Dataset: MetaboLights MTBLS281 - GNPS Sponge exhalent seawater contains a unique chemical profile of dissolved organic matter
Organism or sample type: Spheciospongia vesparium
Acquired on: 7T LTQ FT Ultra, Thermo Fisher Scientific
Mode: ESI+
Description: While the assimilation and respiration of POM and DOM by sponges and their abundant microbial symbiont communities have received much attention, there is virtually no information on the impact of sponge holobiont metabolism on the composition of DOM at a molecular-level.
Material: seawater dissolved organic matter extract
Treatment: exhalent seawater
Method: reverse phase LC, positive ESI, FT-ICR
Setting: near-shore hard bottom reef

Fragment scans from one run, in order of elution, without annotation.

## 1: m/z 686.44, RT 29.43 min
669.3516 | 364; 668.5569 | 999; 667.7608 | 388; 657.4733 | 113; 650.2679 | 420; 649.5037 | 227; 644.2009 | 198; 642.3667 | 198; 641.4601 | 183; 640.1688 | 136; 639.6443 | 143; 628.3553 | 126; 626.6262 | 160; 617.8786 | 129; 615.3727 | 182; 607.3309 | 169; 603.9498 | 145; 598.3864 | 169; 566.3476 | 146; 559.5250 | 160; 558.4919 | 229; 536.5608 | 136; 533.4838 | 121; 529.4285 | 159; 526.3380 | 131; 520.8748 | 125; 465.1174 | 179; 409.3894 | 185; 403.1741 | 115; 393.2932 | 225; 387.0546 | 150; 374.1135 | 108; 364.2851 | 171; 338.2969 | 128; 310.7795 | 128; 295.1327 | 158

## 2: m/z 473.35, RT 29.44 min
459.0388 | 61; 456.3375 | 275; 455.7310 | 44; 455.0911 | 644; 454.1453 | 69; 446.3090 | 65; 445.2415 | 103; 440.9425 | 45; 438.0731 | 40; 437.3084 | 74; 431.1921 | 999; 430.2460 | 147; 429.1376 | 173; 428.2735 | 123; 427.2762 | 58; 426.7651 | 70; 417.1162 | 244; 415.1904 | 70; 414.2458 | 104; 413.2810 | 988; 412.2979 | 96; 411.1902 | 84; 405.1148 | 70; 403.3158 | 46; 401.2563 | 63; 400.4109 | 48; 375.7910 | 41; 369.3191 | 53; 361.2233 | 80; 359.2603 | 51; 358.3151 | 44; 341.1784 | 40; 329.2167 | 41

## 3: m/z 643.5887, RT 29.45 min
626.6805 | 336; 626.1151 | 999; 625.3630 | 597; 616.4581 | 190; 611.2375 | 183; 608.2688 | 303; 607.5798 | 147; 606.9295 | 315; 599.5675 | 296; 597.3937 | 135; 585.4807 | 144; 584.3470 | 200; 581.3516 | 181; 580.2545 | 136; 571.4941 | 134; 561.1443 | 109; 558.3310 | 111; 527.3019 | 156; 516.1684 | 382; 515.4049 | 514; 507.3332 | 121; 499.0600 | 136; 498.2118 | 140; 486.0634 | 130; 481.3071 | 135; 470.6776 | 222; 461.4611 | 132; 453.2219 | 176; 431.2238 | 110; 399.9495 | 211; 387.3319 | 229; 357.9458 | 138; 356.0019 | 107; 335.3123 | 130; 311.0850 | 113; 214.0416 | 167

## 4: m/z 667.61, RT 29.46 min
650.5108 | 763; 649.9965 | 882; 649.4173 | 828; 648.8569 | 999; 640.3130 | 439; 635.3276 | 536; 631.7263 | 334; 630.9114 | 219; 626.5526 | 307; 625.5357 | 299; 624.4831 | 590; 623.5067 | 449; 621.2262 | 350; 609.6732 | 513; 605.0273 | 262; 600.2695 | 310; 599.0652 | 263; 596.5246 | 301; 565.4375 | 246; 539.6720 | 266; 530.9955 | 409; 521.2924 | 322; 509.0070 | 307; 507.2867 | 294; 499.2260 | 315; 497.5959 | 237; 491.1071 | 272; 443.9954 | 295; 422.3071 | 254; 419.2889 | 374; 396.1530 | 516; 378.2431 | 252; 359.1080 | 231; 352.3909 | 262; 334.3387 | 241; 332.2721 | 226

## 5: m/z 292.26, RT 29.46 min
275.1117 | 169; 274.1349 | 340; 264.1530 | 95; 250.2800 | 46; 249.1642 | 46; 248.2367 | 81; 247.1752 | 55; 246.2169 | 97; 219.0969 | 999

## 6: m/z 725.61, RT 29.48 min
710.0630 | 56; 708.4759 | 66; 707.2315 | 180; 697.3851 | 55; 690.3030 | 73; 689.2239 | 70; 686.8740 | 48; 683.4891 | 41; 678.9720 | 46; 665.2554 | 82; 646.8867 | 42; 644.2922 | 45; 625.1863 | 57; 607.2798 | 97; 598.4948 | 46; 597.4402 | 61; 559.3632 | 63; 549.5722 | 62; 546.4528 | 85; 521.3654 | 55; 514.0107 | 54; 473.3814 | 163; 472.3780 | 77; 461.2702 | 42; 449.2533 | 103; 445.1493 | 138; 441.4116 | 47; 432.4831 | 40; 431.0886 | 999; 417.1323 | 66; 409.2582 | 55; 407.4443 | 93; 403.3227 | 55; 390.8342 | 52; 371.7574 | 42

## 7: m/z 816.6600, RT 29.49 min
798.6304 | 168; 780.2603 | 88; 778.1420 | 129; 775.8520 | 133; 774.7979 | 326; 773.0843 | 92; 772.0448 | 207; 770.0082 | 99; 758.3508 | 999; 757.7061 | 152; 756.3763 | 98; 749.7114 | 145; 748.2807 | 92; 734.9050 | 64; 726.4872 | 393; 724.8884 | 125; 700.3861 | 86; 688.3026 | 164; 680.9061 | 140; 656.4850 | 96; 558.4389 | 121; 550.2507 | 96; 548.4664 | 109; 537.6135 | 76; 521.2311 | 151; 502.2265 | 120; 493.9180 | 98; 486.7809 | 85; 465.3201 | 73; 433.9494 | 71; 412.4205 | 131; 386.2204 | 312; 333.3622 | 71; 289.1470 | 66; 266.8068 | 94; 248.9155 | 99

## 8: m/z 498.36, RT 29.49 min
481.2253 | 105; 480.3447 | 572; 479.8165 | 58; 470.2747 | 99; 466.9595 | 43; 462.1720 | 81; 455.2274 | 98; 454.3111 | 140; 453.5311 | 50; 452.3248 | 43; 439.2257 | 74; 438.3605 | 999; 437.2230 | 56; 430.1219 | 78; 372.8922 | 42; 337.7916 | 41

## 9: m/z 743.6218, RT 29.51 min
727.9013 | 75; 727.1321 | 77; 726.0934 | 155; 725.3933 | 999; 699.6304 | 639; 697.1191 | 283; 690.2011 | 200; 686.4512 | 71; 685.7005 | 230; 683.6275 | 131; 677.0472 | 96; 674.0904 | 73; 661.5434 | 71; 661.0013 | 87; 653.9123 | 97; 645.5425 | 107; 641.1520 | 106; 623.6021 | 96; 616.4135 | 124; 615.4162 | 120; 606.9493 | 166; 593.4933 | 234; 583.8345 | 73; 560.2482 | 98; 555.5011 | 92; 489.4861 | 150; 441.4059 | 145; 429.4757 | 106; 425.3232 | 98; 418.6979 | 87; 403.1813 | 77; 395.0834 | 122; 350.1336 | 109; 323.0618 | 104; 314.0976 | 94; 291.1984 | 74

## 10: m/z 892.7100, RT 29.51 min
874.4934 | 999; 848.4513 | 187; 846.2324 | 765; 842.3386 | 232; 826.8265 | 244; 824.2338 | 627; 818.6263 | 222; 812.9546 | 233; 812.0847 | 433; 810.8400 | 465; 807.1172 | 383; 764.3483 | 386; 746.5373 | 128; 710.0804 | 433; 688.2640 | 372; 639.3336 | 214; 635.5406 | 131; 628.5277 | 248; 619.2084 | 212; 610.6071 | 124; 586.3237 | 543; 537.5935 | 255; 528.4556 | 187; 516.3771 | 149; 500.0459 | 419; 497.3401 | 240; 491.0503 | 140; 486.3046 | 812; 485.1461 | 318; 474.0294 | 277; 472.3842 | 474; 466.5132 | 775; 461.0785 | 346; 418.2096 | 354; 382.1334 | 161; 369.9515 | 288

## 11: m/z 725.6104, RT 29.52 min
709.0582 | 86; 708.3661 | 437; 690.7703 | 112; 686.1682 | 105; 684.2861 | 163; 683.1557 | 623; 682.3635 | 439; 680.2963 | 279; 668.5574 | 103; 664.4786 | 165; 659.0531 | 90; 645.9142 | 95; 623.1024 | 111; 597.0881 | 157; 554.5341 | 81; 539.0551 | 108; 474.5100 | 109; 449.8231 | 101; 449.2373 | 110; 432.1348 | 839; 431.0706 | 999; 421.2643 | 87; 420.1098 | 245; 402.3405 | 227; 392.1523 | 91; 390.0922 | 87; 388.1199 | 94; 381.2197 | 95; 379.1248 | 213; 378.3430 | 144; 361.3537 | 198; 360.2830 | 95; 354.2180 | 96; 349.2262 | 101; 339.0814 | 119; 224.1420 | 91

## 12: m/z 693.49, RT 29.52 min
676.5255 | 151; 675.1861 | 999; 665.3391 | 272; 661.8122 | 124; 658.0206 | 274; 649.4811 | 624; 647.2305 | 359; 635.5047 | 263; 633.5059 | 191; 632.4745 | 133; 621.3638 | 318; 605.3174 | 168; 591.9012 | 184; 587.2507 | 109; 573.2830 | 120; 566.4387 | 118; 551.3761 | 128; 543.1329 | 104; 529.3925 | 139; 519.3799 | 201; 479.5081 | 144; 471.3461 | 448; 469.7979 | 155; 463.0255 | 243; 458.2831 | 107; 455.3875 | 168; 443.4205 | 134; 435.9336 | 109; 358.2076 | 104; 353.2666 | 172; 352.3435 | 109; 349.1283 | 137; 296.8658 | 145; 287.2575 | 186; 238.1511 | 282; 225.1574 | 112

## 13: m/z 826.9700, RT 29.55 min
810.1445 | 445; 809.2590 | 691; 798.7086 | 902; 790.1168 | 607; 788.2874 | 853; 782.1201 | 478; 766.8641 | 647; 757.6475 | 295; 754.7006 | 374; 742.2238 | 880; 730.6177 | 383; 710.2232 | 741; 701.2448 | 635; 699.3406 | 949; 691.0093 | 816; 668.9975 | 396; 668.4341 | 381; 665.4473 | 273; 663.2259 | 266; 606.5146 | 330; 604.8729 | 708; 588.5681 | 288; 578.2436 | 321; 571.5092 | 359; 549.3707 | 271; 546.3186 | 407; 533.9921 | 269; 524.1253 | 472; 464.2319 | 341; 463.2839 | 318; 460.0895 | 308; 439.1989 | 723; 403.2667 | 346; 391.1550 | 307; 352.2413 | 327; 332.2671 | 999

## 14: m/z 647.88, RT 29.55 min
630.3434 | 822; 629.2675 | 999; 619.3467 | 670; 612.5004 | 276; 611.4465 | 375; 604.4791 | 752; 603.5178 | 204; 602.4464 | 268; 601.5574 | 206; 600.8757 | 242; 599.7924 | 177; 579.7142 | 282; 578.9776 | 167; 562.3494 | 237; 548.2820 | 330; 520.9152 | 146; 519.2773 | 575; 511.8162 | 175; 501.0863 | 187; 495.3134 | 156; 489.3397 | 168; 484.3774 | 206; 471.1922 | 252; 465.1152 | 195; 441.2841 | 193; 419.2786 | 222; 417.2228 | 142; 416.3248 | 148; 413.3457 | 179; 399.3533 | 173; 385.1435 | 145; 377.2696 | 158; 346.4093 | 153; 339.2462 | 139; 271.1199 | 137; 227.2333 | 179

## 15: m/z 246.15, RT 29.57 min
246.1481 | 999; 231.1575 | 57; 229.0209 | 48; 228.1455 | 140; 227.0003 | 10; 219.1926 | 11; 218.0410 | 42; 217.1303 | 11; 216.0781 | 9; 215.0184 | 22; 214.1587 | 10; 205.1486 | 19; 204.0146 | 40; 203.0424 | 28; 202.0712 | 18; 201.1224 | 22; 200.0013 | 22; 190.8839 | 6; 190.0164 | 70; 188.0437 | 24; 187.0469 | 21; 185.9646 | 9; 185.0507 | 6; 176.1255 | 8; 175.0750 | 8; 174.0680 | 10; 172.0368 | 11; 164.0612 | 6; 160.0844 | 10; 151.8248 | 10; 147.1499 | 6; 135.9856 | 8; 134.0326 | 11

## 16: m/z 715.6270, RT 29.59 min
698.2927 | 197; 697.4026 | 999; 688.4983 | 96; 683.1804 | 85; 671.4401 | 358; 670.4455 | 115; 668.3813 | 110; 657.1457 | 208; 633.3293 | 164; 627.3491 | 78; 613.5068 | 80; 590.5551 | 159; 587.4529 | 230; 579.3604 | 207; 578.7408 | 158; 571.3423 | 229; 559.3299 | 89; 553.1529 | 172; 527.1164 | 84; 522.9560 | 83; 519.8012 | 121; 499.0660 | 118; 480.2276 | 162; 465.1476 | 75; 443.0412 | 277; 438.2662 | 153; 435.1891 | 97; 422.7505 | 104; 416.4135 | 78; 411.2703 | 195; 403.3427 | 113; 388.0645 | 75; 355.1175 | 140; 334.0231 | 108; 330.0351 | 85; 323.9900 | 95

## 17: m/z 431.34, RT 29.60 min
414.2527 | 183; 413.2076 | 999; 403.1530 | 63; 395.2326 | 58; 387.2989 | 49; 372.9701 | 51; 372.0728 | 54; 371.1269 | 72; 362.8207 | 179; 358.1158 | 44

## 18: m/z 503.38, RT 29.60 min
487.1015 | 999; 486.1167 | 374; 485.1694 | 590; 478.1631 | 91; 476.3603 | 91; 475.2026 | 77; 474.3193 | 112; 473.3974 | 68; 468.2719 | 80; 467.4014 | 127; 461.3102 | 244; 460.4383 | 195; 459.1100 | 187; 458.3184 | 120; 457.2076 | 137; 445.0878 | 244; 444.0580 | 121; 443.0718 | 95; 441.3320 | 151; 435.2794 | 105; 419.2884 | 77; 415.3967 | 79; 399.1806 | 90; 375.3690 | 142; 373.2807 | 99; 358.1612 | 128; 329.0205 | 139; 281.2609 | 79; 271.2136 | 101; 257.2332 | 69; 229.1378 | 78; 227.9558 | 87; 207.0826 | 175; 192.9688 | 102; 191.0733 | 79; 180.0341 | 68

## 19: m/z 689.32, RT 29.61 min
671.2795 | 999; 670.5644 | 341; 670.0289 | 133; 666.8098 | 130; 662.4558 | 184; 661.6237 | 197; 660.2540 | 149; 658.5071 | 125; 653.4153 | 277; 647.4451 | 157; 645.5405 | 284; 644.9994 | 157; 644.1946 | 594; 643.5520 | 161; 642.3380 | 136; 640.5891 | 132; 621.1976 | 168; 609.4252 | 401; 603.4188 | 107; 586.5927 | 288; 561.4675 | 136; 560.8028 | 146; 559.1619 | 117; 558.5103 | 107; 491.3529 | 157; 456.4232 | 113; 440.2370 | 132; 422.3972 | 115; 419.2121 | 118; 401.1234 | 258; 372.2346 | 109; 360.1357 | 209; 355.2729 | 302; 329.3014 | 125; 326.3303 | 163; 317.2550 | 159

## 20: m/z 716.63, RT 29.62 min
699.3937 | 390; 698.1675 | 896; 681.2631 | 254; 675.2695 | 350; 673.7709 | 280; 673.1880 | 395; 672.5292 | 999; 670.5320 | 234; 658.4684 | 525; 654.4759 | 452; 628.3229 | 244; 619.4166 | 259; 589.3750 | 652; 584.3435 | 539; 581.1555 | 221; 575.5674 | 782; 571.4507 | 300; 554.4688 | 214; 542.8658 | 296; 526.2389 | 474; 495.0902 | 392; 481.4026 | 320; 480.0770 | 336; 479.1911 | 324; 410.0585 | 371; 406.9424 | 355; 404.0591 | 235; 403.3842 | 305; 401.3922 | 332; 395.7330 | 404; 395.2009 | 248; 385.4127 | 350; 366.3181 | 271; 361.3009 | 298; 341.3387 | 214; 312.1974 | 240

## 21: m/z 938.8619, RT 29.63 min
920.3655 | 164; 915.5535 | 502; 894.7302 | 612; 892.3824 | 999; 874.4092 | 143; 870.5921 | 340; 858.0828 | 242; 852.8641 | 138; 835.3141 | 282; 820.5607 | 239; 810.0346 | 152; 809.4847 | 549; 801.5059 | 120; 795.4246 | 260; 774.5823 | 159; 674.0350 | 116; 644.4457 | 150; 639.3832 | 391; 603.6709 | 158; 602.8861 | 207; 553.3690 | 206; 545.2850 | 139; 531.0536 | 248; 475.1551 | 346; 470.1526 | 170; 457.2509 | 166; 431.1864 | 240; 417.3419 | 354; 389.3676 | 179; 372.2441 | 124; 356.0872 | 173; 353.2354 | 161; 290.9160 | 130

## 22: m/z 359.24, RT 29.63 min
345.3567 | 75; 344.1961 | 79; 343.2863 | 98; 342.2011 | 576; 341.1836 | 999; 340.2309 | 144; 332.2300 | 129; 331.2741 | 178; 327.2421 | 88; 318.1116 | 99; 317.0452 | 166; 316.1910 | 121; 315.1779 | 353; 314.1612 | 213; 313.2736 | 180; 312.1725 | 134; 306.2101 | 74; 300.9777 | 88; 300.1394 | 196; 299.1347 | 67; 298.3222 | 61; 297.0665 | 69; 296.2199 | 87; 288.0838 | 115; 282.1148 | 86; 276.1891 | 67; 275.1228 | 66; 274.2183 | 71; 272.1350 | 149; 264.0578 | 61; 262.2328 | 74; 259.0765 | 219; 227.1853 | 102; 225.9926 | 69; 212.0612 | 95; 192.0726 | 66

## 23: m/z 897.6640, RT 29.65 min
884.0112 | 999; 880.0903 | 544; 861.7473 | 774; 859.6450 | 146; 854.5042 | 436; 852.2303 | 186; 851.6028 | 138; 841.1216 | 148; 830.4713 | 367; 815.8460 | 429; 813.0535 | 170; 770.7947 | 237; 764.4909 | 217; 762.3676 | 298; 743.4208 | 158; 729.6826 | 311; 711.3471 | 233; 710.3157 | 183; 694.4947 | 275; 676.9340 | 155; 668.0686 | 238; 641.5875 | 205; 618.6447 | 162; 564.3427 | 203; 562.1168 | 172; 556.3431 | 159; 543.1564 | 163; 537.0952 | 142; 495.2136 | 207; 489.5079 | 187; 483.0962 | 133; 453.8842 | 178; 450.3854 | 296; 423.2063 | 135; 396.2136 | 218; 317.1221 | 120

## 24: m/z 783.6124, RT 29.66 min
766.5594 | 254; 765.6021 | 999; 765.0243 | 375; 739.5538 | 195; 725.4023 | 118; 714.0905 | 112; 699.0702 | 99; 697.0835 | 106; 689.1295 | 115; 686.3439 | 174; 664.9662 | 243; 655.4732 | 450; 646.1576 | 171; 637.2700 | 107; 631.4231 | 112; 625.4806 | 206; 609.4879 | 130; 607.3096 | 166; 593.2234 | 167; 578.7349 | 152; 537.6990 | 108; 516.0274 | 299; 491.4267 | 92; 462.3241 | 168; 451.3397 | 97; 446.9299 | 211; 435.1264 | 133; 411.3236 | 154; 407.1872 | 139; 403.3047 | 93; 401.0888 | 319; 387.3603 | 141; 381.4377 | 175; 379.3049 | 176; 375.1949 | 142; 339.1070 | 111

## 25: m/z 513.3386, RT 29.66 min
496.6051 | 137; 496.0786 | 244; 495.2265 | 999; 494.4549 | 176; 486.2862 | 111; 485.2786 | 160; 482.3206 | 53; 481.2180 | 111; 478.0433 | 90; 470.1387 | 279; 469.2768 | 347; 468.4037 | 61; 463.0793 | 68; 460.3195 | 54; 454.1331 | 158; 453.2569 | 118; 444.9531 | 142; 442.2768 | 92; 441.1680 | 346; 440.2644 | 68; 432.1331 | 72; 429.1972 | 154; 425.2747 | 177; 414.9899 | 52; 399.2908 | 62; 397.3602 | 75; 385.4371 | 125; 374.4071 | 76; 373.1739 | 95; 361.2179 | 56; 297.0663 | 60; 295.1390 | 371; 261.0585 | 52; 252.8581 | 91; 240.9244 | 94; 240.1768 | 79

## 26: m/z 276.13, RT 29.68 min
261.0534 | 80; 259.1603 | 291; 258.1123 | 999; 257.0912 | 158; 248.0666 | 298; 247.1106 | 57; 246.1883 | 95; 245.0748 | 105; 244.0785 | 73; 240.2207 | 90; 235.1872 | 69; 234.0720 | 164; 233.1736 | 88; 232.0966 | 142; 231.1443 | 120; 230.1797 | 210; 229.2656 | 42; 218.1734 | 136; 217.0137 | 155; 216.0124 | 155; 215.1058 | 92; 213.8828 | 43; 206.0905 | 51; 205.1295 | 59; 204.1447 | 45; 203.0746 | 113; 202.0806 | 123; 192.1493 | 77; 190.9370 | 43; 189.9367 | 92; 188.0255 | 64; 177.8398 | 47; 175.1732 | 49; 164.2069 | 47; 162.9522 | 59; 138.1610 | 56

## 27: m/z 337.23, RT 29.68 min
321.1314 | 51; 320.1338 | 390; 319.1142 | 999; 310.2520 | 181; 309.1262 | 246; 307.1700 | 80; 305.3001 | 56; 302.2173 | 41; 301.2806 | 85; 296.0418 | 93; 295.1422 | 195; 294.0798 | 155; 293.1600 | 149; 292.2233 | 167; 291.0757 | 118; 280.0977 | 63; 279.1243 | 170; 277.9920 | 185; 277.0385 | 148; 276.2395 | 50; 274.9763 | 76; 265.2001 | 42; 263.1384 | 79; 258.1580 | 45; 252.1383 | 46; 250.1678 | 49; 249.1973 | 56; 247.1644 | 46; 243.0395 | 59; 237.0938 | 49; 234.9617 | 53; 218.2386 | 52; 213.1953 | 48; 184.1378 | 50

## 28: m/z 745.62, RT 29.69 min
728.5750 | 238; 727.2908 | 945; 718.2412 | 265; 716.5867 | 285; 713.4648 | 334; 709.5094 | 342; 702.2043 | 295; 698.9067 | 999; 692.5027 | 245; 686.2438 | 721; 684.3868 | 221; 663.4185 | 301; 628.0730 | 358; 617.4738 | 424; 608.5023 | 249; 605.7089 | 588; 600.4505 | 272; 590.1705 | 290; 585.9202 | 343; 582.7534 | 265; 580.9260 | 482; 567.3173 | 243; 534.4002 | 233; 505.3809 | 346; 503.2843 | 248; 501.6961 | 352; 489.5507 | 316; 477.3144 | 234; 462.4030 | 266; 457.1682 | 315; 422.4888 | 343; 420.9755 | 275; 394.4244 | 278; 353.0812 | 431; 336.3623 | 226; 283.0104 | 249

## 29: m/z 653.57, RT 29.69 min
636.2496 | 620; 635.5046 | 632; 634.9541 | 999; 625.3497 | 287; 624.3725 | 201; 618.3525 | 253; 617.4467 | 382; 609.2839 | 492; 608.1002 | 232; 607.0417 | 329; 599.2582 | 195; 593.6115 | 193; 585.3039 | 188; 583.4006 | 279; 579.0087 | 395; 573.5352 | 392; 547.2968 | 208; 537.7963 | 255; 534.4230 | 195; 526.0304 | 247; 525.3610 | 305; 508.2921 | 405; 489.3402 | 288; 486.3348 | 348; 478.2457 | 191; 406.9083 | 210; 403.3389 | 218; 401.2984 | 208; 390.3101 | 239; 389.0388 | 327; 383.4152 | 444; 377.3038 | 345; 355.0408 | 191; 351.3211 | 192; 341.0993 | 532; 290.3279 | 269

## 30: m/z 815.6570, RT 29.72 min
797.4134 | 204; 774.0289 | 48; 773.4372 | 346; 771.4604 | 65; 769.1553 | 60; 759.1531 | 64; 757.4429 | 999; 753.6584 | 83; 751.0990 | 165; 733.2639 | 45; 713.3831 | 53; 687.2209 | 131; 685.4681 | 92; 683.2450 | 46; 678.6497 | 62; 669.4236 | 53; 663.5091 | 70; 650.2555 | 58; 647.6648 | 67; 647.1471 | 114; 632.1100 | 102; 627.6892 | 82; 626.9717 | 54; 614.3904 | 63; 560.4612 | 65; 559.4250 | 117; 518.4014 | 70; 480.4220 | 41; 469.4676 | 66; 467.5133 | 59; 464.1517 | 176; 428.2352 | 62; 414.3998 | 45; 405.3734 | 50; 397.4190 | 55; 352.9052 | 45

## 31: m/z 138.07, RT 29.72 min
124.9558 | 50; 123.9893 | 109; 120.9010 | 624; 119.9958 | 142; 111.0948 | 352; 109.9448 | 999; 108.9842 | 94; 96.9805 | 975; 95.8556 | 838; 94.8924 | 163; 70.0128 | 54; 67.9076 | 55

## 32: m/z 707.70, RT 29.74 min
692.3782 | 101; 689.2677 | 999; 680.3865 | 184; 675.3813 | 88; 672.6505 | 95; 663.4301 | 409; 662.3228 | 87; 661.2214 | 162; 647.8921 | 79; 646.2687 | 148; 643.9419 | 169; 639.0192 | 200; 628.0128 | 129; 618.9904 | 191; 617.5121 | 121; 588.4949 | 78; 579.5442 | 86; 575.4835 | 146; 561.2310 | 95; 555.3386 | 87; 536.7949 | 111; 504.1557 | 89; 499.1653 | 86; 477.1581 | 92; 473.2396 | 91; 470.4769 | 134; 427.0714 | 130; 419.2375 | 127; 400.2054 | 204; 389.1071 | 125; 388.2228 | 81; 377.2607 | 178; 356.9187 | 121; 345.9127 | 87; 334.0722 | 115; 324.3897 | 125

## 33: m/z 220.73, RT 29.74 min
207.1397 | 56; 205.0910 | 108; 204.0700 | 500; 203.0904 | 999; 202.0264 | 938; 193.1267 | 179; 192.1382 | 255; 191.0493 | 157; 190.0763 | 109; 188.9506 | 70; 188.1069 | 46; 180.1103 | 140; 179.0466 | 237; 178.0920 | 333; 177.1138 | 166; 176.0425 | 251; 175.2007 | 96; 174.0427 | 98; 165.0024 | 78; 164.0803 | 154; 163.1374 | 211; 162.0094 | 196; 161.0309 | 280; 160.0955 | 88; 152.1291 | 87; 150.9533 | 78; 150.0177 | 155; 149.0682 | 58; 146.0883 | 50; 137.1250 | 73; 136.1454 | 103; 135.0667 | 89; 134.0896 | 48; 123.0483 | 46; 122.0392 | 64; 113.9244 | 70

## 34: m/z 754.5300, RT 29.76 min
735.9644 | 46; 695.3984 | 999; 571.4410 | 156

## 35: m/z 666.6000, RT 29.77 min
657.5283 | 186; 649.7277 | 192; 649.1383 | 674; 648.1559 | 999; 639.1971 | 302; 630.9815 | 153; 630.3645 | 166; 624.3779 | 138; 623.2009 | 238; 622.2728 | 160; 620.2755 | 376; 608.4232 | 247; 606.9277 | 144; 605.9009 | 152; 598.9088 | 389; 581.4528 | 132; 552.1431 | 183; 548.2198 | 175; 540.2399 | 124; 534.3214 | 112; 530.2970 | 107; 523.4033 | 328; 487.1977 | 158; 481.3425 | 163; 452.3499 | 259; 450.0481 | 143; 398.0610 | 121; 396.8384 | 245; 394.1530 | 170; 344.3556 | 197; 343.2729 | 109; 332.9710 | 122; 308.2842 | 137; 306.9689 | 109; 306.1653 | 207; 226.2838 | 130

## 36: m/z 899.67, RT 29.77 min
882.3839 | 248; 881.5329 | 89; 869.5176 | 141; 864.1461 | 167; 863.4906 | 110; 848.9898 | 254; 827.5706 | 294; 803.4249 | 218; 771.5379 | 999; 769.0710 | 160; 763.1773 | 119; 762.2861 | 134; 754.8694 | 68; 741.1924 | 71; 735.5084 | 87; 719.2819 | 76; 687.1600 | 346; 642.5283 | 99; 636.8994 | 123; 616.4896 | 102; 603.8228 | 208; 577.3866 | 146; 522.2599 | 116; 515.1964 | 83; 509.7278 | 183; 503.5283 | 86; 485.2969 | 86; 481.5052 | 93; 463.1789 | 128; 458.2609 | 139; 445.1148 | 75; 413.1205 | 252; 390.2812 | 77; 370.3953 | 138; 344.9492 | 124; 287.3341 | 212

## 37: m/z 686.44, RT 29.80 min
669.3748 | 999; 668.6585 | 976; 668.1205 | 841; 667.6154 | 212; 658.4774 | 224; 651.1802 | 181; 644.2184 | 239; 643.1253 | 661; 642.1986 | 372; 641.2482 | 397; 640.2978 | 440; 639.5279 | 681; 627.4860 | 301; 625.3169 | 221; 618.0874 | 361; 606.4133 | 381; 603.5204 | 195; 591.1328 | 218; 586.1708 | 207; 577.2388 | 276; 573.9817 | 242; 568.1463 | 233; 559.4304 | 689; 558.2776 | 599; 533.3090 | 168; 532.6691 | 384; 524.0101 | 276; 465.4776 | 178; 457.0795 | 203; 433.4504 | 181; 406.3741 | 234; 393.2022 | 255; 368.9760 | 177; 368.2549 | 187; 332.1380 | 175; 321.3762 | 220

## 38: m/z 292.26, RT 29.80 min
275.0929 | 135; 274.1344 | 322; 265.1847 | 54; 250.2034 | 59; 248.1918 | 69; 246.0151 | 53; 234.1044 | 43; 233.1916 | 65; 232.1614 | 45; 219.1390 | 999

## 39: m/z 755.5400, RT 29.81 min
737.7510 | 67; 737.0779 | 119; 726.5737 | 59; 719.1096 | 61; 718.5667 | 56; 711.2510 | 216; 696.9622 | 67; 696.3828 | 999; 695.3359 | 268; 674.5134 | 49; 627.5758 | 89; 606.1595 | 47; 593.4760 | 69; 572.5060 | 440; 571.8942 | 57; 571.3521 | 67; 550.3765 | 102; 523.6002 | 58; 521.3515 | 52; 483.0124 | 70; 464.0790 | 74; 458.2952 | 82; 452.4238 | 50; 445.3812 | 100; 430.2581 | 77; 427.4303 | 42; 421.2261 | 46; 402.3036 | 86; 395.1528 | 70; 391.0598 | 108; 375.9723 | 44; 365.3152 | 43; 364.2755 | 68

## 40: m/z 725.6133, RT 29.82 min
707.1420 | 359; 697.2628 | 55; 683.0829 | 55; 682.4023 | 56; 681.8914 | 46; 667.4198 | 57; 663.1833 | 172; 659.3842 | 61; 657.1304 | 120; 645.0842 | 43; 636.8666 | 41; 597.4631 | 92; 586.5209 | 61; 579.2696 | 53; 560.5585 | 93; 551.3310 | 58; 539.3837 | 57; 532.5411 | 72; 507.3653 | 41; 472.3362 | 56; 463.2624 | 103; 458.2483 | 85; 449.2468 | 194; 445.3149 | 99; 441.2878 | 41; 431.1433 | 999; 419.4086 | 56; 399.2070 | 41; 389.0711 | 56; 379.0048 | 49; 377.3504 | 55; 371.9847 | 42; 323.2432 | 42; 247.1379 | 45; 244.0102 | 72
